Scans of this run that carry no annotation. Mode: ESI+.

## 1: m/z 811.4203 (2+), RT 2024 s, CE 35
666.3798 19
680.2314 55
680.9610 19
722.8038 19
723.5803 5
728.2230 7
736.7603 100
737.4592 35
788.6006 30
793.3350 5
794.0464 10
801.7568 3
995.3788 5
1065.6359 6
1066.5597 9
1164.4873 9
1165.5001 19
1166.4624 7
1221.5667 4
1222.4916 9

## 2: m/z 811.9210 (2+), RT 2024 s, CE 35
666.2180 8
666.9852 9
680.1867 19
680.9544 44
681.9381 5
722.7936 6
723.4824 9
728.6921 5
736.6478 28
737.4394 100
738.4595 4
788.9487 26
794.1949 10
802.4211 5
1065.3923 3
1067.4045 6
1164.4902 4
1165.4633 11
1166.4977 15
1167.5442 4
1222.5302 3
1223.6393 7

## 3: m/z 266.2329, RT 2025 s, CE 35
166.0819 12
167.0852 4
174.0561 6
202.0710 44
238.0666 72
248.0767 4
249.1409 100
257.7322 5

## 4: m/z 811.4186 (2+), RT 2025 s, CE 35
666.1484 15
666.8902 7
680.2415 53
680.9766 14
722.7823 11
723.6732 4
728.1652 8
736.7858 100
737.4710 33
788.3763 20
789.1518 7
793.3140 4
794.0627 8
802.1624 3
995.5627 5
1065.4000 4
1066.5190 8
1164.6389 10
1165.5227 17
1166.5540 6
1222.5012 8
1223.5234 3

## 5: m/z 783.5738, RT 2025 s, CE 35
421.0387 12
434.2147 12
502.4822 98
503.3903 92
512.4868 12
520.2770 100
521.5136 79
538.3750 15
547.2678 16
554.8681 11
572.5540 12
574.8909 42
597.4961 16
600.6583 21
621.7346 17
642.3215 57
665.6486 24
692.4509 10
696.4110 24
737.1470 65
739.6246 22
765.2231 10

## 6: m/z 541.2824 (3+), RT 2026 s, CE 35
491.3799 11
497.9925 4
509.4803 4
510.1236 4
525.7292 7
680.0542 5
736.5610 100

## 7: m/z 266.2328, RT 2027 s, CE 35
119.0343 3
166.1331 9
167.1502 4
173.9967 7
195.0995 4
202.0184 60
222.8947 5
237.9945 100
239.1161 6
249.1164 87

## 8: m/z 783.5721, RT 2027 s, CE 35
443.3716 8
444.4297 15
472.1229 14
502.2716 100
503.4197 89
504.5614 15
520.3503 26
521.3229 57
583.3801 12
589.5237 9
599.2686 5
644.8314 12
664.0917 15
665.2701 18
683.5649 10
695.6476 8
702.2140 4
708.9587 12
718.6671 10
727.2974 5
733.5255 6
765.5686 6

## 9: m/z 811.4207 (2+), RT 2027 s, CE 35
666.4825 13
680.2403 45
680.9364 17
722.8344 12
727.9266 3
736.7857 100
737.5087 31
788.2873 17
788.9989 8
793.3004 7
793.9761 7
802.1592 4
995.4034 4
1065.3838 4
1066.3950 7
1067.5521 3
1164.4541 9
1165.4761 14
1166.5464 5
1221.4487 3
1222.5063 10

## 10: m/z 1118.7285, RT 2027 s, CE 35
794.1876 15
799.4432 100
816.5265 11
817.4850 13
874.7003 18
955.5559 52
956.6904 91
1042.4839 34
1100.4185 79

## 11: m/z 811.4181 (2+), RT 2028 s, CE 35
666.3988 16
680.4047 62
681.3337 4
722.9334 16
727.8702 4
736.8018 100
737.4742 36
788.5853 29
793.7167 12
802.1797 4
1065.3816 4
1066.5049 7
1164.4631 9
1165.5851 16
1166.6235 8
1221.6312 4
1222.5415 9

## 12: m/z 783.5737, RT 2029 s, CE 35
284.2020 14
408.1986 9
446.2236 32
454.1293 23
455.4003 10
502.4552 100
503.6694 39
504.8284 15
520.3221 64
599.1718 19
600.6601 49
619.0521 25
642.3403 11
650.9247 14
653.2665 5
654.4367 5
751.0249 24
765.3202 23

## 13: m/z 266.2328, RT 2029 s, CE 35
166.0160 13
167.1102 5
174.0321 8
195.1721 4
201.9768 59
238.0017 100
238.9721 5
248.2620 8
249.0558 47

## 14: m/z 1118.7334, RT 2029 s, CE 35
340.1008 60
794.0860 100
860.3423 74
913.8186 33
970.6746 67

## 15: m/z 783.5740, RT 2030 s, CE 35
309.2719 7
317.3544 4
471.3378 8
501.4044 7
502.4075 100
503.3872 54
520.4767 21
521.4081 16
523.6341 5
559.8943 12
575.3189 5
586.2427 5
642.3705 4
651.3359 9
720.5870 17
723.4476 17
739.6346 9
750.8701 21
765.2596 13

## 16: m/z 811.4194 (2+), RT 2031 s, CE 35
666.1733 11
666.9174 3
679.8441 7
680.4592 41
722.7273 12
723.4588 5
736.9547 100
738.0547 4
788.2917 14
789.0149 8
793.6378 9
995.5828 3
1065.4883 4
1066.4313 6
1164.4432 5
1165.4633 12
1166.5161 4
1222.5238 8
1223.5767 3

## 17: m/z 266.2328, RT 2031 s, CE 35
138.1071 5
166.1290 12
167.0098 5
174.0450 5
195.1461 5
202.1079 62
222.8398 5
225.1383 4
237.9603 100
249.2168 16
257.2737 4

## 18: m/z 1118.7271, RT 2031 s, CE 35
438.9861 23
503.4458 45
647.4519 42
701.0919 50
767.0111 87
877.5068 39
884.5796 68
956.4738 100
1032.9855 35
1057.7510 26

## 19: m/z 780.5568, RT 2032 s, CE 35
293.1139 5
377.1913 24
441.3131 8
500.5930 63
502.3404 100
505.5240 27
518.1993 15
520.4100 48
553.2734 25
554.1591 46
565.9818 26
568.4387 23
571.3032 16
597.5618 24
607.6046 12
632.6351 22
690.8999 7
697.4782 49
721.4330 56
729.1026 10
744.3508 30
747.9841 9

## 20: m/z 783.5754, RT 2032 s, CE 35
439.0834 7
495.0046 9
502.2913 100
503.5193 80
521.2244 44
521.8782 19
547.4794 13
554.3665 7
557.2780 15
599.0939 14
600.5143 17
621.1428 8
645.4404 6
656.8602 11
685.7305 7
702.0277 13
705.6588 13
723.4606 9
737.5167 5
739.4518 7
755.3227 9
765.4566 9

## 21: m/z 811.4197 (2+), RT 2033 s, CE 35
666.5460 8
680.3829 44
722.8304 8
723.6106 6
736.9779 100
788.3104 11
788.9368 4
793.6732 7
802.1652 4
1065.4651 4
1066.5540 6
1164.5370 6
1165.5176 13
1166.5059 5
1221.5363 3
1222.4982 6

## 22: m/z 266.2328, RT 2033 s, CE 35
165.9281 7
167.1381 5
174.0316 4
202.0974 35
222.9857 4
238.0374 70
249.0806 100

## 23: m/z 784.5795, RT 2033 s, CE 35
289.1935 29
337.1408 19
470.3526 29
502.3244 79
503.4517 100
511.1510 22
521.3735 79
522.4742 45
539.1759 36
599.5687 39
607.8178 28
612.2197 37
622.5301 43
630.0784 19
643.3185 72
655.0753 30
666.1966 18
672.4839 22
686.6898 18
725.6058 80
744.3199 22
767.1044 41

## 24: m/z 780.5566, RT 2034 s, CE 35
432.3213 25
443.3380 16
478.5823 7
500.4507 59
502.3198 100
505.5449 14
518.0980 100
520.4211 37
570.2941 9
574.4502 16
597.3415 20
600.0224 13
618.5858 14
622.3975 16
631.7960 17
644.2566 8
682.3298 34
699.0435 82
736.4495 17
744.7204 22
746.3268 6
762.3930 34

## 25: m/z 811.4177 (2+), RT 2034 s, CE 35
666.4824 9
680.2497 33
680.9496 9
723.0443 10
736.9340 100
737.9704 3
788.2943 12
788.9129 5
793.6524 7
1066.5297 5
1164.5017 5
1165.4866 14
1166.5004 4
1222.5701 5

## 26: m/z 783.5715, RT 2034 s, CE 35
455.2158 24
502.3342 70
503.3977 41
519.6118 13
520.3016 100
521.4220 32
522.3159 5
554.3533 33
569.4085 7
599.4833 15
600.6245 16
611.6353 24
614.3391 27
633.6902 14
662.2328 19
665.3134 4
685.2684 12
752.2769 17
755.1279 6
765.6866 3

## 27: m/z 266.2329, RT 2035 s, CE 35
166.1306 11
167.0995 10
174.1387 8
175.1637 4
202.0391 64
230.7664 7
237.9988 100
239.1085 3
248.9483 46

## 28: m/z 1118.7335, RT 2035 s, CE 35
478.3354 27
850.4523 23
971.4536 41
1100.8555 100

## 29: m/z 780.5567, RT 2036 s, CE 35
227.1964 6
414.5046 20
436.0111 9
468.1327 11
500.4619 46
502.3615 100
518.4503 23
520.6348 56
545.2973 12
597.6649 50
631.5877 11
664.5881 59
697.1590 25
716.3784 7
721.4884 16
727.7193 7
744.2939 10
745.2447 14
748.5617 9
753.6852 35
762.0101 33
762.6509 51

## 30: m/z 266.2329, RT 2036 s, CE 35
166.0648 5
167.1519 4
173.9669 4
202.0997 25
237.9176 49
249.0705 100

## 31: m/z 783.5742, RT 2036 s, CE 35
244.8318 6
353.0720 5
397.3159 29
447.3552 8
455.3031 4
471.2073 9
501.8228 17
502.5435 100
503.3375 82
520.2244 48
521.2249 37
559.0778 19
599.6601 17
600.3696 9
642.2288 3
665.1619 6
685.6986 4
703.3099 11
731.5593 15
747.2083 10
765.5629 19

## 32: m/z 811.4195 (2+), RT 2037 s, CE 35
308.3909 3
666.2410 15
667.0534 4
680.2244 53
681.0080 16
722.7766 16
723.4423 6
728.0715 10
736.7753 100
737.4593 37
788.4385 28
793.1026 4
794.0736 10
802.1072 5
1065.5570 5
1066.5005 6
1164.5210 11
1165.5256 23
1166.6393 5
1221.5833 5
1222.5469 8
1223.5839 4

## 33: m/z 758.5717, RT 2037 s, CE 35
319.1327 15
333.3604 35
378.4217 28
441.4241 17
478.3845 48
496.3511 100
502.5698 40
575.4202 22
587.5306 15
596.2123 27
603.6329 32
605.2979 15
617.3229 44
630.6429 38
642.7163 33
660.3659 43
670.0825 26
681.3227 61
699.2685 77
701.4658 23
735.1262 17
740.3525 78

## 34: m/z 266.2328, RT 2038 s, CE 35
138.1119 4
166.1066 8
167.0459 4
174.1009 6
202.0551 41
222.9564 4
237.9431 100
249.0605 39

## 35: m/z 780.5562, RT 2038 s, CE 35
319.1370 42
420.3066 14
443.4733 20
466.4489 15
469.2895 9
491.3920 20
500.3544 100
502.3801 60
518.3839 53
520.3369 46
531.5981 11
571.4656 13
575.3531 26
595.3320 17
597.6967 22
618.5644 15
622.3879 10
650.3893 9
723.5731 16
748.3701 28
762.0149 57
762.6277 27

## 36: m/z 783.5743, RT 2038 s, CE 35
373.3877 6
386.3599 32
398.7814 9
477.1772 35
502.3732 95
503.2942 72
518.0000 21
520.1877 30
521.5165 100
535.4553 23
554.3373 37
566.5355 17
585.1414 14
597.6369 21
603.6910 8
621.1353 13
642.2687 60
643.1872 18
755.1652 18
765.4570 61

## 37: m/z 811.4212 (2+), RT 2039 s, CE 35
666.1764 10
666.8902 4
680.2363 34
681.0009 11
722.7598 8
728.1371 6
736.9327 100
737.9572 4
788.4191 15
789.2823 3
793.5811 7
802.1709 4
994.4736 3
1066.5002 6
1164.4807 7
1165.4806 13
1166.5184 5
1222.5386 6

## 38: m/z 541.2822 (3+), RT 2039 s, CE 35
491.3618 10
497.6808 3
509.7466 9
525.7357 5
679.8923 4
736.5350 100
737.4071 4

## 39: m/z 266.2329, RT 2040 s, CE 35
166.0937 7
167.0898 3
174.0533 3
202.1025 25
237.9660 56
249.0789 100

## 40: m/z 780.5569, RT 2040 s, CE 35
261.2341 12
355.3327 9
469.5453 30
500.3670 53
502.4211 100
518.3493 52
520.3267 46
560.9814 10
566.2429 12
617.7846 12
618.4995 31
636.2917 10
647.9121 9
658.8340 14
682.3207 61
691.1150 15
697.3620 27
721.3644 40
723.9360 23
753.3444 12
761.7186 46
762.7697 25

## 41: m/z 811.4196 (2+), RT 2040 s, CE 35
666.3417 15
680.2285 51
680.9915 15
722.9775 17
728.3734 5
736.7546 100
737.4826 34
788.4364 23
793.2527 4
794.0068 11
802.0665 4
995.5235 4
1065.4741 3
1066.5371 7
1164.4341 7
1165.5077 17
1166.5527 6
1221.6526 4
1222.5500 8

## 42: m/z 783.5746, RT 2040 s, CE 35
501.4589 29
502.4606 100
503.4170 45
514.3754 4
520.2722 17
521.4076 40
549.3547 10
551.2050 32
573.5201 12
585.1958 44
599.2372 54
600.3311 20
611.7359 8
685.3763 8
725.4504 10
736.9050 6
751.3875 15
765.2999 28

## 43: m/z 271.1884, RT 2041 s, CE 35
95.1019 7
114.9911 3
135.1647 3
169.2011 7
171.1550 5
177.1960 7
183.1857 5
192.8326 5
203.1275 3
211.2066 5
215.1639 5
229.0958 4
235.1881 9
243.1232 12
253.2874 100
257.1251 5

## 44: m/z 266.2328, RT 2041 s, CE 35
166.0912 9
167.0875 5
174.1682 4
201.9552 49
237.9351 70
239.0894 3
249.0268 100

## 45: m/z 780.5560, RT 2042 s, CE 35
266.1763 26
455.0626 13
465.8984 23
500.4023 100
502.3703 15
504.5568 19
518.2739 27
520.4615 32
566.1964 40
571.5320 7
597.4993 31
621.5981 14
653.2144 29
662.2775 27
680.0449 30
690.5259 16
694.2301 8
729.8032 27
736.1597 8
746.2079 43
762.1548 45

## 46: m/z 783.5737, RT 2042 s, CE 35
443.2599 6
447.9992 5
460.3409 4
502.4940 100
503.4059 25
505.4448 5
516.0605 6
520.2418 37
521.2496 43
545.2263 5
570.3504 5
600.8029 17
605.8712 9
613.1738 5
638.4410 10
642.8279 6
662.2137 5
666.4828 5
685.4913 5
724.7125 6
760.1065 16
765.4067 5

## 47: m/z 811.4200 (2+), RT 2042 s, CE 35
666.2240 14
666.9667 4
680.2129 53
680.9808 16
722.7582 13
723.4705 6
728.0611 6
736.7676 100
737.4559 32
788.5021 27
793.3485 5
794.0226 6
802.1838 4
995.4188 4
1065.4039 5
1066.4775 8
1164.6361 9
1165.5076 20
1166.5540 7
1221.5441 6
1222.4781 8

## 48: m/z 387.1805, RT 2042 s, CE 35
119.1195 37
127.1274 38
137.1216 22
145.0558 16
203.1793 6
223.2575 8
233.0490 23
245.1717 29
263.0376 68
265.1968 28
281.1414 100
283.2311 5
369.3384 14

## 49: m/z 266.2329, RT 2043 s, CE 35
166.0120 10
167.0209 13
174.0226 8
202.0164 60
222.9893 5
238.0115 100
249.1635 12

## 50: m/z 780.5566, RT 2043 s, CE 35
273.3289 19
441.2516 8
499.6510 9
500.2756 100
502.4825 80
518.3868 24
520.2535 53
543.3875 21
553.0689 7
559.3385 12
597.5522 24
604.4953 6
606.4411 4
622.2194 9
668.5086 9
682.3854 8
686.8056 13
694.2010 4
747.3920 10
762.3206 33

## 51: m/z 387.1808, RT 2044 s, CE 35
119.0749 51
127.0629 51
137.1549 10
144.9330 21
202.9107 8
215.0039 3
223.0337 5
233.0840 32
245.2002 27
262.9728 79
265.1537 37
281.1589 100
369.1873 18

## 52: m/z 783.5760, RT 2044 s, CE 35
314.2870 14
379.1828 11
447.1202 6
501.0267 5
502.4742 85
503.4014 100
520.3299 55
521.3845 13
599.1006 4
600.5366 9
603.0986 6
651.2867 6
670.1603 6
709.8537 29

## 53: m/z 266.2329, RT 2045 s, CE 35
137.9675 4
166.0861 17
167.0188 6
174.1172 11
201.9947 63
205.9510 4
238.0069 100
239.0201 3
249.1109 25

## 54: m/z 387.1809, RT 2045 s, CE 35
119.1112 31
127.1412 38
145.0131 12
185.1841 6
203.1798 7
223.2495 3
233.0348 16
245.0668 10
263.0582 54
265.2085 33
281.1487 100
369.2459 14

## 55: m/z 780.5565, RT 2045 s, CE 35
500.2709 100
502.3740 20
518.6105 24
520.2342 50
597.7991 6
618.5286 3
619.2136 14
649.3714 8
666.4062 12
680.2628 4
682.4380 5
685.4616 4
697.2520 11
721.3577 26
743.5101 4
744.6957 17
762.3950 14

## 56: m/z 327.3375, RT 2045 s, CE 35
310.3517 100

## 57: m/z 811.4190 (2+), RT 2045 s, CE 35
666.1685 11
666.9257 4
680.2342 39
681.1078 12
722.8357 8
723.5598 5
728.0319 5
736.9294 100
737.9641 4
788.3126 10
789.0396 8
793.7917 9
801.8677 3
1065.4069 3
1066.4589 6
1164.4601 8
1165.4866 16
1166.6038 3
1222.5364 6

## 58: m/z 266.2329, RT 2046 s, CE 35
165.8715 5
167.1528 3
202.0901 21
223.0956 4
238.0793 42
239.1509 5
249.1814 100

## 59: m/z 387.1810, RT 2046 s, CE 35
119.0726 42
127.0260 43
137.1575 11
145.1184 11
203.0834 6
223.1609 5
233.0421 17
245.1203 13
263.0971 61
265.1824 39
281.0569 100
369.1974 16

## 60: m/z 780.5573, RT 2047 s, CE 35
402.3687 32
443.7413 9
500.3609 100
518.4706 80
520.4825 46
548.6689 11
567.1343 17
569.6264 14
597.5408 24
628.3234 60
634.4097 15
645.7335 5
649.8788 16
651.1547 13
659.9886 19
664.5740 9
668.5629 4
697.5974 30
721.4458 75
730.4587 14
762.2509 44

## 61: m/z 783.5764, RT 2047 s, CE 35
277.2850 7
365.2304 16
417.3617 20
483.1475 11
502.4065 42
503.2888 100
520.3002 24
521.1344 74
537.1413 14
561.0858 9
569.1687 7
599.6191 7
600.4658 18
638.2787 7
642.3013 16
683.3660 22
723.1867 13
724.3920 9
739.2927 12
743.1589 13
747.3770 12
765.3846 25

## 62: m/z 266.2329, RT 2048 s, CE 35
166.1442 5
174.1093 4
202.0196 32
237.9630 33
249.0365 100

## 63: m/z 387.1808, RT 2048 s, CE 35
119.0988 30
127.1351 40
137.1101 11
145.0742 11
203.0029 6
223.2166 5
233.0053 22
245.1945 12
263.0907 58
265.0954 27
281.0931 100
369.1458 10

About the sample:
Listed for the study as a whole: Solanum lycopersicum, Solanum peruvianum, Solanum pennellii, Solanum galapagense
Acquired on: LTQ-FT (Thermo Fisher Scientific)
Sample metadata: cultivar: Micro-Tom; tissue: fruit; organism: Solanum lycopersicum
Data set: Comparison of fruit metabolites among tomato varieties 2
